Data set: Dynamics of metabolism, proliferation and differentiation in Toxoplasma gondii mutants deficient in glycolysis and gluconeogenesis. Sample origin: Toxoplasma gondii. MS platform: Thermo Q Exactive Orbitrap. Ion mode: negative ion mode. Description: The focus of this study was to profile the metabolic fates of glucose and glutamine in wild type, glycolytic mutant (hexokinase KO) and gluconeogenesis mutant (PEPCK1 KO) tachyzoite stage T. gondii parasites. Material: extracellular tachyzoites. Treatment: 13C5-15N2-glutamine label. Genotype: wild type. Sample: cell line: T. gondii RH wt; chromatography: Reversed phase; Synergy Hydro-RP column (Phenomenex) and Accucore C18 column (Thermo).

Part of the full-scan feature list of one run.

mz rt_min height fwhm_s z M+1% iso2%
158.081 7.12 2.2e5 24 - - -
390.168 7.15 5.2e4 16 - - -
146.960 7.17 8.4e4 19 - - -
145.086 7.19 1.0e5 9 - - -
131.070 7.21 1.4e5 6 - - -
121.028 7.23 2.0e5 103 - - -
132.867 7.24 1.2e5 4 - - -
131.070 7.27 1.3e5 2 - - -
116.927 7.27 1.2e5 7 - - -
122.024 7.29 1.3e5 4 - - -
321.110 7.31 1.8e5 10 - - -
122.024 7.32 1.3e5 2 - - -
131.070 7.32 1.3e5 3 - - -
122.024 7.33 1.4e5 3 - - -
145.086 7.33 1.0e5 17 - - -
300.136 7.38 7.0e4 30 1 21 -
126.904 7.40 1.5e5 18 - - -
146.960 7.40 7.9e4 16 - - -
131.070 7.41 1.3e5 7 - - -
132.867 7.42 1.2e5 11 - - -
137.023 7.43 1.2e5 17 - - -
422.158 7.43 4.4e4 8 - - -
128.034 7.43 9.8e4 6 - - -
116.927 7.48 1.2e5 9 - - -
372.178 7.50 4.9e4 7 - - -
145.050 7.51 9.3e4 25 - - -
131.070 7.52 1.5e5 4 - - -
128.034 7.52 1.2e5 31 - - -
145.086 7.53 1.1e5 54 - - -
131.070 7.53 1.4e5 17 - - -
122.024 7.53 1.4e5 7 - - -
353.118 7.55 9.9e4 12 - - -
132.867 7.55 1.2e5 7 - - -
137.023 7.55 1.2e5 22 - - -
289.123 7.56 1.9e5 15 1 15 -
186.113 7.57 1.1e5 14 - - -
132.867 7.58 1.2e5 3 - - -
116.927 7.60 1.1e5 17 - - -
146.960 7.62 8.9e4 12 - - -
122.024 7.64 1.3e5 6 - - -
132.867 7.66 1.3e5 5 - - -
209.045 7.71 1.3e5 18 - - -
122.024 7.72 1.4e5 4 - - -
134.048 7.75 1.3e5 201 - - -
145.050 7.75 9.4e4 11 - - -
122.024 7.77 1.3e5 4 - - -
146.960 7.78 8.3e4 1 - - -
352.131 7.79 4.6e4 8 - - -
132.867 7.80 1.3e5 7 - - -
146.960 7.80 8.2e4 5 - - -
145.050 7.84 9.0e4 8 - - -
132.867 7.86 1.2e5 5 - - -
122.024 7.87 1.5e5 18 - - -
131.070 7.87 1.4e5 6 - - -
370.199 7.88 3.3e4 28 - - -
179.034 7.90 7.5e4 24 - - -
131.070 7.93 1.3e5 3 - - -
416.187 7.94 6.9e4 22 1 25 -
418.166 7.94 3.4e4 9 - - -
146.960 7.96 7.0e4 2 - - -
117.055 7.96 8.7e4 39 - - -
131.070 7.99 1.2e5 4 - - -
146.960 8.00 7.3e4 2 - - -
117.055 8.00 7.0e4 2 - - -
132.867 8.02 1.3e5 16 - - -
116.927 8.03 1.1e5 8 - - -
500.237 8.05 6.7e4 8 1 29 -
117.055 8.06 7.6e4 3 - - -
117.055 8.07 8.0e4 17 - - -
126.904 8.08 1.6e5 41 - - -
209.045 8.14 1.0e5 35 - - -
321.095 8.16 7.5e4 10 - - -
132.867 8.17 1.2e5 1 - - -
131.070 8.20 1.3e5 19 - - -
122.024 8.21 1.4e5 6 - - -
145.050 8.21 8.7e4 8 - - -
126.904 8.21 1.5e5 6 - - -
146.960 8.25 8.7e4 12 - - -
122.024 8.26 1.2e5 2 - - -
122.024 8.28 1.4e5 2 - - -
145.050 8.29 8.7e4 11 - - -
132.867 8.34 1.4e5 10 - - -
178.880 8.35 4.2e4 92 - - -
116.927 8.35 1.2e5 33 - - -
122.024 8.36 1.4e5 16 - - -
117.055 8.36 7.1e4 3 - - -
117.055 8.41 7.4e4 2 - - -
131.070 8.41 1.3e5 16 - - -
132.867 8.41 1.2e5 4 - - -
132.867 8.47 1.2e5 2 - - -
128.034 8.48 1.1e5 52 - - -
117.055 8.48 8.5e4 7 - - -
486.258 8.54 3.7e4 6 - - -
146.960 8.62 8.4e4 15 - - -
122.024 8.63 1.4e5 5 1 10 -
131.070 8.63 1.3e5 15 - - -
132.867 8.64 1.3e5 12 - - -
453.236 8.66 3.7e4 28 - - -
122.024 8.66 1.4e5 1 - - -
332.126 8.66 3.7e4 8 - - -
192.066 8.67 1.5e5 17 1 13 -
418.166 8.69 3.5e4 10 - - -
390.168 8.71 5.7e4 21 - - -
122.024 8.71 1.3e5 4 - - -
137.023 8.72 1.2e5 19 - - -
358.199 8.72 3.4e4 7 - - -
132.867 8.75 1.3e5 5 - - -
146.960 8.78 8.2e4 12 - - -
150.982 8.78 5.0e4 293 - - -
155.873 8.80 1.6e5 228 - - -
157.871 8.80 9.1e4 226 - - -
116.927 8.81 1.2e5 13 - - -
117.055 8.84 8.2e4 20 - - -
137.023 8.84 1.0e5 2 - - -
131.070 8.87 1.1e5 1 - - -
122.024 8.88 1.4e5 13 - - -
132.867 8.89 1.3e5 13 - - -
137.023 8.89 1.1e5 4 - - -
117.055 8.90 7.3e4 4 - - -
126.904 8.90 1.6e5 55 - - -
137.023 8.94 1.1e5 6 - - -
131.070 8.96 1.4e5 13 - - -
145.086 8.97 1.1e5 37 - - -
146.960 8.97 8.0e4 8 - - -
269.151 9.02 1.4e5 17 - - -
122.024 9.02 1.4e5 3 - - -
117.055 9.03 8.1e4 16 - - -
132.867 9.04 1.4e5 4 - - -
116.927 9.04 1.2e5 12 - - -
220.814 9.05 3.5e4 162 - - -
146.960 9.05 7.8e4 5 - - -
137.023 9.09 1.2e5 3 - - -
145.050 9.11 9.2e4 52 - - -
154.898 9.11 3.8e4 278 - - -
218.817 9.12 3.9e4 101 - - -
386.176 9.13 7.0e4 15 - - -
137.023 9.18 1.2e5 5 - - -
132.867 9.20 1.5e5 11 - - -
244.851 9.21 3.4e4 57 - - -
432.182 9.22 3.3e4 6 - - -
117.055 9.23 8.3e4 39 - - -
116.927 9.24 1.2e5 12 - - -
129.018 9.25 1.1e5 210 - - -
145.086 9.26 1.1e5 33 - - -
122.024 9.28 1.4e5 10 - - -
131.070 9.29 1.4e5 18 1 11 -
278.829 9.30 3.9e4 99 - - -
137.023 9.33 1.3e5 7 - - -
132.867 9.36 1.8e5 8 - - -
183.848 9.36 1.4e5 158 - - -
116.927 9.37 1.3e5 5 - - -
122.024 9.37 1.3e5 2 - - -
187.860 9.37 3.7e4 297 - - -
185.845 9.38 8.7e4 202 - - -
146.960 9.38 8.4e4 31 - - -
256.955 9.39 3.0e5 447 - - -
122.024 9.40 1.4e5 7 - - -
158.846 9.41 1.5e5 279 - - -
315.834 9.43 1.0e5 119 - - -
137.023 9.44 1.1e5 12 - - -
230.956 9.45 8.6e4 429 - - -
317.830 9.45 7.5e4 68 - - -
128.034 9.51 1.1e5 30 - - -
713.375 9.51 3.3e4 7 1 44 52
165.891 9.52 3.7e4 51 - - -
127.075 9.53 1.2e5 19 - - -
306.938 9.53 7.7e4 73 - - -
137.023 9.54 1.2e5 5 - - -
374.173 9.55 4.0e4 24 - - -
188.035 9.58 3.8e4 9 - - -
832.428 9.60 6.0e4 5 2 70 -
122.024 9.60 1.4e5 8 - - -
315.135 9.62 6.8e4 20 - - -
137.023 9.64 1.2e5 13 - - -
164.034 9.65 1.1e5 11 1 9 -
145.086 9.67 1.1e5 12 - - -
757.401 9.69 4.4e4 9 1 46 -
122.024 9.70 1.3e5 4 - - -
146.960 9.73 8.0e4 14 - - -
271.167 9.75 2.2e5 8 1 15 -
307.143 9.75 5.3e4 6 1 15 26
351.112 9.75 4.2e4 19 - - -
418.148 9.76 3.8e4 6 - - -
122.024 9.79 1.3e5 11 - - -
231.077 9.83 3.7e4 6 - - -
801.427 9.84 8.0e4 6 1 40 42
165.018 9.92 7.1e4 87 - - -
303.139 9.93 3.4e5 8 1 14 -
339.115 9.93 9.8e4 9 - - -
845.453 9.95 2.1e5 6 1 45 42
855.482 9.95 1.1e5 5 1 51 -
159.056 9.97 1.2e5 8 1 11 -
168.835 9.98 3.4e4 56 - - -
179.034 9.99 1.5e5 10 1 13 -
122.024 10.00 1.4e5 13 - - -
146.960 10.02 8.9e4 5 - - -
146.960 10.03 7.7e4 2 - - -
354.053 10.03 5.1e4 14 - - -
353.049 10.05 2.3e5 15 - - -
233.083 10.07 4.2e4 6 - - -
759.338 10.07 3.6e4 5 2 77 -
170.832 10.07 5.4e4 55 - - -
530.303 10.08 3.2e4 5 - - -
134.864 10.08 3.2e5 52 - - -
175.097 10.08 3.3e4 15 - - -
136.862 10.09 1.1e5 52 - - -
261.134 10.09 7.6e4 18 - - -
244.985 10.12 4.1e4 75 - - -
228.960 10.13 9.9e4 442 - - -
152.978 10.13 5.5e4 368 - - -
409.165 10.14 4.4e4 5 - - -
189.113 10.16 6.0e4 8 - - -
122.024 10.17 1.3e5 3 - - -
372.214 10.17 3.9e4 6 1 24 -
126.904 10.18 2.1e5 79 - - -
977.532 10.19 3.0e5 6 1 48 40
388.155 10.19 6.3e4 6 1 21 -
173.081 10.19 2.7e5 45 1 11 -
305.134 10.19 5.7e4 6 1 20 -
417.132 10.19 4.2e4 7 - - -
304.142 10.20 1.7e5 7 1 10 -
452.150 10.23 9.8e4 7 1 23 -
416.112 10.25 4.5e4 6 1 27 -
122.024 10.26 1.3e5 9 - - -
510.202 10.28 5.5e4 10 1 34 -
426.168 10.34 5.2e4 4 1 27 -
907.389 10.35 7.6e4 6 2 105 -
276.063 10.35 9.9e4 6 - - -
122.024 10.38 1.5e5 6 - - -
372.214 10.39 4.4e4 5 1 22 -
466.166 10.44 7.6e4 6 1 25 -
161.842 10.44 4.0e4 28 - - -
349.106 10.46 5.8e4 6 - - -
185.845 10.47 4.4e4 23 - - -
259.816 10.48 7.6e4 23 - - -
400.191 10.48 2.7e5 7 1 20 -
255.822 10.48 2.4e5 23 - - -
257.819 10.48 2.2e5 22 - - -
197.807 10.48 1.3e5 21 - - -
219.845 10.48 7.5e4 26 - - -
199.804 10.48 6.2e4 21 - - -
359.135 10.48 3.2e4 8 - - -
158.846 10.49 9.5e4 27 - - -
144.044 10.50 1.2e5 8 - - -
183.848 10.50 6.6e4 25 - - -
126.904 10.52 1.8e5 2 - - -
195.810 10.52 1.0e5 20 - - -
207.836 10.52 3.9e4 15 - - -
131.070 10.52 1.4e5 85 - - -
205.839 10.52 3.6e4 18 - - -
315.833 10.53 5.5e4 26 - - -
561.075 10.54 7.2e4 15 - - -
155.873 10.54 6.2e4 28 - - -
409.102 10.54 3.3e4 8 - - -
116.927 10.55 1.6e5 72 - - -
157.871 10.55 3.6e4 24 - - -
435.168 10.56 1.6e5 14 1 16 -
533.087 10.56 4.8e4 6 1 34 13
492.145 10.56 3.3e5 14 1 25 -
501.150 10.56 8.5e4 12 - - -
163.839 10.57 3.7e4 24 - - -
126.904 10.57 2.0e5 5 - - -
155.034 10.58 3.8e4 10 - - -
189.113 10.58 3.9e4 5 - - -
179.071 10.59 4.1e4 10 - - -
316.213 10.61 6.0e4 7 1 20 -
122.024 10.62 1.5e5 48 - - -
188.100 10.62 1.1e5 14 - - -
125.096 10.63 3.9e4 14 - - -
128.877 10.65 4.0e4 63 - - -
129.018 10.65 1.1e5 293 - - -
529.094 10.65 5.1e4 14 - - -
486.073 10.65 4.2e4 5 - - -
531.140 10.65 3.4e4 4 1 20 -
146.960 10.66 8.9e4 96 - - -
527.097 10.66 8.0e4 13 - - -
215.009 10.66 6.0e4 3 - - -
317.830 10.66 3.7e4 19 - - -
532.079 10.66 3.4e4 3 - - -
523.194 10.66 3.3e4 9 - - -
558.027 10.66 3.8e4 6 - - -
473.141 10.67 8.7e4 15 - - -
387.121 10.67 6.5e4 6 - - -
457.120 10.67 5.6e4 7 1 28 -
537.126 10.67 9.3e4 13 1 28 38
522.050 10.67 3.8e4 3 - - -
187.060 10.67 3.3e4 3 - - -
128.034 10.68 1.2e5 101 - - -
166.832 10.68 5.4e4 26 - - -
223.087 10.68 3.6e4 6 - - -
136.909 10.69 5.2e4 191 - - -
197.081 10.69 3.7e4 33 - - -
482.176 10.69 3.5e4 7 - - -
165.891 10.69 3.7e4 16 - - -
137.023 10.70 1.3e5 59 - - -
103.039 10.70 8.0e4 723 - - -
408.207 10.72 6.1e4 15 - - -
356.219 10.72 4.2e4 5 - - -
231.124 10.73 3.9e4 13 - - -
400.209 10.74 4.8e4 4 - - -
173.045 10.76 7.4e4 341 - - -
320.886 10.76 3.6e4 144 - - -
458.065 10.77 7.1e4 10 - - -
145.086 10.79 2.0e5 48 - - -
193.050 10.81 3.3e4 32 - - -
447.141 10.82 1.2e5 6 - - -
227.092 10.82 6.4e4 6 1 18 -
137.023 10.83 1.2e5 3 - - -
182.988 10.83 4.0e4 33 - - -
131.070 10.86 1.3e5 448 - - -
285.182 10.89 5.8e4 5 - - -
373.100 10.89 6.4e4 5 1 23 40
137.023 10.90 1.2e5 7 - - -
356.208 10.95 3.9e4 6 1 21 -
434.176 11.00 5.9e4 7 - - -
214.144 11.01 3.7e4 5 - - -
163.039 11.02 9.1e4 16 - - -
285.182 11.05 7.8e4 5 1 18 -
137.023 11.06 1.3e5 6 - - -
249.023 11.06 5.9e4 19 - - -
243.124 11.13 4.0e4 9 - - -
376.134 11.14 3.6e4 5 - - -
451.128 11.15 1.0e5 17 1 24 36
415.152 11.15 3.9e4 16 1 25 -
360.240 11.20 1.3e5 9 1 21 -
301.091 11.20 4.1e4 4 - - -
300.088 11.21 7.2e4 4 - - -
159.075 11.26 3.3e4 36 - - -
600.143 11.26 4.2e4 5 1 42 -
137.023 11.27 1.8e5 24 - - -
158.071 11.27 2.8e5 51 - - -
417.131 11.31 1.2e5 7 - - -
461.157 11.32 6.5e4 10 1 27 -
303.218 11.33 4.4e4 6 1 31 -
122.024 11.34 1.2e5 8 - - -
394.237 11.37 3.3e4 7 - - -
404.266 11.37 3.3e4 9 - - -
448.292 11.39 3.2e4 6 - - -
138.019 11.40 1.1e5 23 - - -
188.932 11.41 4.2e4 99 - - -
390.250 11.41 3.3e4 6 - - -
230.986 11.43 4.5e4 18 - - -
122.024 11.43 1.3e5 8 - - -
521.139 11.43 4.8e4 5 1 35 -
369.228 11.47 9.8e4 5 - - -
388.271 11.47 3.3e4 5 - - -
342.229 11.49 3.4e4 6 - - -
137.023 11.50 1.3e5 3 - - -
642.307 11.50 5.8e4 8 - - -
126.904 11.52 2.4e5 54 - - -
357.182 11.52 3.7e4 6 - - -
499.167 11.53 4.3e4 4 1 35 -
374.255 11.53 3.4e5 6 1 21 -
534.192 11.53 2.7e5 6 - - -
364.226 11.53 2.1e5 6 1 19 -
603.122 11.53 5.4e4 5 - - -
575.134 11.53 4.1e4 5 - - -
589.202 11.54 3.3e5 5 1 30 8
429.167 11.54 6.3e4 5 1 25 -
543.196 11.54 4.4e4 4 - - -
182.896 11.54 3.5e4 103 - - -
565.241 11.54 3.3e4 4 - - -
103.919 11.54 3.3e4 104 - - -
569.145 11.54 4.8e4 5 1 26 -
133.086 11.55 9.2e4 5 - - -
535.195 11.55 7.9e4 5 - - -
579.174 11.55 6.8e4 5 1 32 31
366.223 11.55 5.9e4 6 - - -
524.223 11.55 5.7e4 4 - - -
239.129 11.56 6.5e4 15 - - -
202.116 11.57 3.4e4 6 - - -
129.055 11.57 1.6e5 249 - - -
640.292 11.58 4.7e4 6 - - -
201.113 11.58 2.4e5 8 - - -
361.151 11.59 3.5e4 8 - - -
390.250 11.59 4.2e4 12 - - -
380.221 11.60 4.5e4 9 - - -
342.229 11.63 5.7e4 7 - - -
388.271 11.71 7.8e4 5 - - -
228.160 11.77 4.9e4 5 1 24 -
495.118 11.87 9.9e4 7 - - -
344.151 11.90 4.2e4 6 - - -
658.261 11.97 4.9e4 6 1 29 -
693.234 11.97 1.6e5 6 1 42 33
225.113 11.97 3.6e4 130 - - -
703.263 11.98 1.2e5 6 1 45 12
473.162 11.98 3.4e4 5 1 32 -
657.258 11.99 1.2e5 6 - - -
395.117 12.07 4.1e4 5 1 23 -
220.054 12.10 3.8e4 221 - - -
367.130 12.13 5.0e4 6 1 25 -
459.178 12.14 8.7e4 11 1 26 -
505.184 12.17 4.2e4 8 - - -
495.155 12.17 1.1e5 9 1 37 31
159.102 12.20 1.5e5 18 - - -
683.237 12.24 9.6e4 8 1 37 -
889.277 12.24 5.0e4 8 - - -
838.280 12.25 4.3e4 12 - - -
555.229 12.25 3.6e4 5 1 40 -
553.233 12.26 1.2e5 5 - - -
